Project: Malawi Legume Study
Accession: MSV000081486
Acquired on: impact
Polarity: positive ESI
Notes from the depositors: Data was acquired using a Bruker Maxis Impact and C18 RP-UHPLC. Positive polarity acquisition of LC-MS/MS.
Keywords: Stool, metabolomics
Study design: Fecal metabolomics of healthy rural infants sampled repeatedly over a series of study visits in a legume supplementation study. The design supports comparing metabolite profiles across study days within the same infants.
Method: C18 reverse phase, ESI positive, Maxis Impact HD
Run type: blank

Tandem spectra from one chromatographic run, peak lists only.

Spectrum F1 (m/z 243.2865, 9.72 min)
strong (>30%): 107.972 243.290
medium (5-30%): 84.096 90.986 104.012 116.978 146.070 158.990 184.893 238.878

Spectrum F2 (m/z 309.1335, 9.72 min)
strong (>30%): 309.131
medium (5-30%): 90.987 135.112 158.971 159.017 179.071 195.970 226.951 229.115 239.096 251.115 307.082 307.220
weak (<5%): 80.956 82.949 107.974 240.966

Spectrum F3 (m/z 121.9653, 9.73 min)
strong (>30%): 106.070

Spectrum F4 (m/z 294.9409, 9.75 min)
strong (>30%): 90.982 158.967 226.955
medium (5-30%): 226.921 254.982
weak (<5%): 158.909

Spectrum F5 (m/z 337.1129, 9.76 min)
strong (>30%): 107.973 111.082 135.009 174.064 184.860 200.951 204.076 276.155 334.994 335.147

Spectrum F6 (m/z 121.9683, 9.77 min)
strong (>30%): 121.970
medium (5-30%): 82.071

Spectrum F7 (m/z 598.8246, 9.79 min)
strong (>30%): 226.952 362.926
medium (5-30%): 90.980 158.967 294.941 430.911
weak (<5%): 147.914 363.927

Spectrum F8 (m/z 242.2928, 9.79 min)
strong (>30%): 85.107 98.111 106.956 107.973 175.035 175.956 187.015 199.226 200.148 202.910 230.874 240.773
medium (5-30%): 99.123 160.079 161.072 172.983

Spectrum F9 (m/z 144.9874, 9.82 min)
strong (>30%): 121.971 144.986
medium (5-30%): 123.970 131.965

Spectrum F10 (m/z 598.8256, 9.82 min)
strong (>30%): 226.954
medium (5-30%): 90.982 158.966 227.960 244.962 248.013 294.943 362.931 430.911
weak (<5%): 80.957 107.972 184.896 337.940 363.948 394.897 394.972 404.916 528.946 596.874

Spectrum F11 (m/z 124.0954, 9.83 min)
strong (>30%): 124.091
weak (<5%): 83.052 83.065 84.051

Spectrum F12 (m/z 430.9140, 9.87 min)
strong (>30%): 226.954
medium (5-30%): 90.982 158.967
weak (<5%): 226.910

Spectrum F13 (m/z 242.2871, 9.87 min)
strong (>30%): 242.285
medium (5-30%): 90.982 107.971 184.889
weak (<5%): 97.107 158.963 172.120 175.054 187.148 198.941 224.950 240.087

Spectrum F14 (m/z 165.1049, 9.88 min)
strong (>30%): 124.091
medium (5-30%): 83.064 107.065 109.069 119.979 119.995 123.887 124.023 125.852 139.066 148.092 149.079

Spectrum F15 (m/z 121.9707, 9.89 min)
strong (>30%): 121.971
medium (5-30%): 83.058

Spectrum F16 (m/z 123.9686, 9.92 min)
strong (>30%): 123.969
medium (5-30%): 83.063 84.070 84.091 85.930 108.085 121.926

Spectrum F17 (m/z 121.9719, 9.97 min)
strong (>30%): 121.970
medium (5-30%): 122.104
weak (<5%): 120.970

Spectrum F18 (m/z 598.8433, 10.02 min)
strong (>30%): 158.970 226.953 362.926
medium (5-30%): 80.955 90.984 198.047 294.938 326.894 361.048 365.071 430.916 561.264 596.602
weak (<5%): 197.976 362.818 462.851 462.883 596.384

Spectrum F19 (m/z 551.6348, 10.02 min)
strong (>30%): 551.630
medium (5-30%): 90.983 158.969 226.950 298.348 365.195 513.537 549.094
weak (<5%): 80.956 82.949 184.989 210.086 221.108 297.332 299.363 317.215 326.953 372.973 505.231 522.564 530.851 549.687

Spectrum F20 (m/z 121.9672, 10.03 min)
strong (>30%): 121.972
medium (5-30%): 122.077

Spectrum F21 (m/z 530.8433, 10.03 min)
strong (>30%): 226.954
medium (5-30%): 90.984 158.968
weak (<5%): 226.920 362.929

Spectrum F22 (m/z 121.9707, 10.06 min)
strong (>30%): 121.971
medium (5-30%): 83.068 103.963

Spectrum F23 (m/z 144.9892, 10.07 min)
strong (>30%): 121.970
medium (5-30%): 131.966 144.987

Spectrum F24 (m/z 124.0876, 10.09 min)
strong (>30%): 124.092
weak (<5%): 84.086 107.068 115.967

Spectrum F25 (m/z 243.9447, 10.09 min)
strong (>30%): 242.287
medium (5-30%): 85.107 107.974 175.035 187.109
weak (<5%): 133.977

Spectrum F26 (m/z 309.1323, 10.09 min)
strong (>30%): 309.131
medium (5-30%): 90.982 140.911 142.080 158.965 172.982 175.954 185.986 199.072 202.103 240.970 260.064 262.879 292.250 305.082 307.283
weak (<5%): 170.965 241.050

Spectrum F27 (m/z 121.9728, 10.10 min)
strong (>30%): 121.971
medium (5-30%): 81.997 82.911 105.049

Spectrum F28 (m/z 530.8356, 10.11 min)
strong (>30%): 158.968 226.954
medium (5-30%): 90.979 190.914 327.893
weak (<5%): 274.997 363.932 463.197 528.862

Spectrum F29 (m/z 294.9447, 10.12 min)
strong (>30%): 90.982 158.967 226.952
medium (5-30%): 91.986 227.952

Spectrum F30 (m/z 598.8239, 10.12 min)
strong (>30%): 90.982 158.968 226.954 362.926
medium (5-30%): 167.069 194.920 227.079 227.950 243.941 294.936 343.220 396.828 430.921
weak (<5%): 140.075 159.969 161.063 200.955 252.868 263.953 327.041 422.315 537.947
